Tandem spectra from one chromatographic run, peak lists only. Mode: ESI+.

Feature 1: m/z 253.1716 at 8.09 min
big peaks [>20%]: [107.0497]
mid-size peaks [5-20%]: [77.0365 79.0521 105.0695 108.0492 119.0856 133.1005 137.1325 147.0783 149.1312 159.1199 165.0905 177.1267 189.1616]
small peaks [<5%]: [71.0505 91.0539 93.0673 95.0846 121.0658 131.0829 137.0954 175.1493]

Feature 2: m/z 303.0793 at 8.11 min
big peaks [>20%]: [147.0439 183.0288]
mid-size peaks [5-20%]: [119.0486 184.0321]
small peaks [<5%]: [107.0520 123.0443 148.0444 168.0073 181.0108]

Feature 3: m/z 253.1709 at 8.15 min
big peaks [>20%]: [107.0491]
mid-size peaks [5-20%]: [71.0490 79.0526 108.0503 119.0859 121.0675 133.1026 147.0796 149.1363 159.1128 165.0889 177.1286]
small peaks [<5%]: [77.0363 93.0716 95.0834 109.1025 135.1197 145.0983 157.0989 159.1535 175.1435 189.1637]

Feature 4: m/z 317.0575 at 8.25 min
big peaks [>20%]: [302.0418]
mid-size peaks [5-20%]: [125.0282 153.0196 168.0009 181.0113 287.0539 303.0456 304.0544]
small peaks [<5%]: [123.1176 163.1845 183.0316 192.1654 199.0240 241.0365 285.1523]

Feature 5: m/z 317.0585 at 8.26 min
big peaks [>20%]: [302.0425 303.0453]
mid-size peaks [5-20%]: [181.0127]
small peaks [<5%]: [153.0257 163.0405 168.0048 183.0322 199.0155 271.1116 274.0376 287.0518 288.0803 294.0796]

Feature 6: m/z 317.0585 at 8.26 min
big peaks [>20%]: [302.0417]
mid-size peaks [5-20%]: [168.0023 303.0473]
small peaks [<5%]: [153.0206 181.0132 183.0305 199.0243 209.0948 255.0890 261.0639 274.0456 287.0601 302.2260 304.0490]

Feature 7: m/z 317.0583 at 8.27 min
big peaks [>20%]: [302.0430]
mid-size peaks [5-20%]: [168.0049 303.0481]
small peaks [<5%]: [183.0302 304.0419]

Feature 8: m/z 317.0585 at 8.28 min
big peaks [>20%]: [302.0419 303.0464]
small peaks [<5%]: [168.0055 304.0476]

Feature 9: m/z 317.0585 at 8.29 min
big peaks [>20%]: [302.0428]
mid-size peaks [5-20%]: [303.0459]
small peaks [<5%]: [168.0049 169.0069 304.0491]

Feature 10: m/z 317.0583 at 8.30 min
big peaks [>20%]: [302.0425]
mid-size peaks [5-20%]: [303.0449]
small peaks [<5%]: [168.0038 304.0495]

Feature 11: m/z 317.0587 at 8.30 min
big peaks [>20%]: [302.0427]
mid-size peaks [5-20%]: [303.0456]
small peaks [<5%]: [168.0055 304.0491]

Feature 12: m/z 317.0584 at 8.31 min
big peaks [>20%]: [302.0423]
mid-size peaks [5-20%]: [303.0460]
small peaks [<5%]: [168.0050 304.0459]

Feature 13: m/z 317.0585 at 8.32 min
big peaks [>20%]: [302.0423]
mid-size peaks [5-20%]: [303.0456]
small peaks [<5%]: [168.0057 304.0476]

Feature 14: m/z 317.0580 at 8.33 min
big peaks [>20%]: [302.0421]
mid-size peaks [5-20%]: [303.0456]
small peaks [<5%]: [168.0052 304.0483]

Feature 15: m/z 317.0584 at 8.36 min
big peaks [>20%]: [302.0425]
mid-size peaks [5-20%]: [303.0455]
small peaks [<5%]: [168.0055 304.0477]

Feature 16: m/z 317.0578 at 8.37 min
big peaks [>20%]: [302.0424]
mid-size peaks [5-20%]: [303.0455]
small peaks [<5%]: [168.0047 304.0490]

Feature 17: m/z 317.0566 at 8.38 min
big peaks [>20%]: [302.0423]
mid-size peaks [5-20%]: [303.0459]
small peaks [<5%]: [168.0048 304.0463]

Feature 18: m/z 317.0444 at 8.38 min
big peaks [>20%]: [302.0422]
mid-size peaks [5-20%]: [303.0458]
small peaks [<5%]: [168.0043 304.0483]

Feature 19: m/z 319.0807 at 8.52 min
big peaks [>20%]: [99.0450 123.0437 163.0393 167.0319 245.0827 302.0432 303.0461 317.0696]
mid-size peaks [5-20%]: [153.0273 163.1530 164.0410 181.0194 181.0497 239.0318 259.0395 271.0720 273.0762 286.0433 299.0522 303.1957 304.0379]
small peaks [<5%]: [285.1441]

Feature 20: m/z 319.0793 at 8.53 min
big peaks [>20%]: [123.0430 163.0420 167.0310 245.0789 302.0428 303.0521 317.0702]
mid-size peaks [5-20%]: [81.0690 99.0466 168.0040 199.0221 239.0281 246.0882 273.0767 300.0499 304.0450]
small peaks [<5%]: [133.0997 153.0211 161.0191 181.0139 271.0629 301.7024]

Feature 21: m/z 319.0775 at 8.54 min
big peaks [>20%]: [99.0434 123.0432 163.0401 167.0357 245.0800 302.0439 303.0451 317.0681]
mid-size peaks [5-20%]: [121.0323 125.0591 153.0157 153.0797 161.0255 168.0013 181.0136 209.0493 240.0473 271.0606 272.0692 273.0761 302.2788 304.0494]

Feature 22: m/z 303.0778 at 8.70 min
big peaks [>20%]: [147.0452 183.0297]
mid-size peaks [5-20%]: [119.0473 153.0156 168.0077 181.0108 184.0360]
small peaks [<5%]: [107.0518 123.0448 125.0220 147.1124 148.0458 149.0499 154.0201 154.0535 182.0218 185.0353 301.0468]

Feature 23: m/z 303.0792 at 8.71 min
big peaks [>20%]: [147.0434 183.0287]
mid-size peaks [5-20%]: [168.0050 184.0317]
small peaks [<5%]: [69.0312 81.0645 107.0492 119.0458 123.0421 125.0187 137.0223 148.0426 153.0169 181.0163 182.0192 184.1288 185.0296 285.0887 301.0720]

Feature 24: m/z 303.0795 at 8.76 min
big peaks [>20%]: [147.0453 183.0293]
mid-size peaks [5-20%]: [119.0492 184.0302]
small peaks [<5%]: [91.0531 97.0703 107.0497 123.0454 125.0230 137.0210 148.0454 153.0182 155.0365 168.0048 181.0142 181.0680 182.0155 185.0364 199.0220]

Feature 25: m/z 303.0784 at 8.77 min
big peaks [>20%]: [147.0435 183.0298]
mid-size peaks [5-20%]: [119.0514 153.0202 168.0045 184.0315]
small peaks [<5%]: [99.0107 107.0524 121.0659 123.0439 137.0209 148.0487 151.0017 153.0988 154.0198 157.0970 181.0058 181.0483 199.0206 225.0599 253.0435 258.0944]

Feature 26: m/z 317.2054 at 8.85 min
big peaks [>20%]: [171.0785 181.0128 185.0964 213.1265 214.1311 225.1256 226.1282 227.1448 302.0406]
mid-size peaks [5-20%]: [69.0695 145.0653 153.0194 157.0639 159.0789 172.0793 197.0882 199.1157 211.1101 215.1445 239.1443 269.1921 281.1934]

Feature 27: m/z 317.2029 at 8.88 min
big peaks [>20%]: [153.0185 159.0807 171.0799 181.0099 213.1255 225.1292 302.0460]
mid-size peaks [5-20%]: [145.0644 173.0963 182.0156 185.0999 187.1075 197.0925 199.0224 199.1111 214.1324 226.1247 231.1346 243.1436 269.1856 281.1837 303.0410]

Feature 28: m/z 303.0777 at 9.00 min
big peaks [>20%]: [168.0065 183.0310]
mid-size peaks [5-20%]: [147.0438 169.0109 184.0320 303.0793]

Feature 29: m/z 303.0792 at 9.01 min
big peaks [>20%]: [147.0441 168.0071 183.0294]
mid-size peaks [5-20%]: [184.0315]
small peaks [<5%]: [169.0048 186.0071 187.1463]

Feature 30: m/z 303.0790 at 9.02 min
big peaks [>20%]: [168.0060 183.0296]
mid-size peaks [5-20%]: [147.0498 184.0361]
small peaks [<5%]: [119.0485 121.0235 123.0441 186.0105 195.0401]

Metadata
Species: Eremophila virens
Acquired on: micrOTOF-Q II
This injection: material: leaf extract; phylogenetic clade: h14; setting: eremean
Project: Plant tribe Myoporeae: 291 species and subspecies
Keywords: Eremophila, Scrophulariaceae, Myoporeae, diterpenoid, serrulatane, viscidane
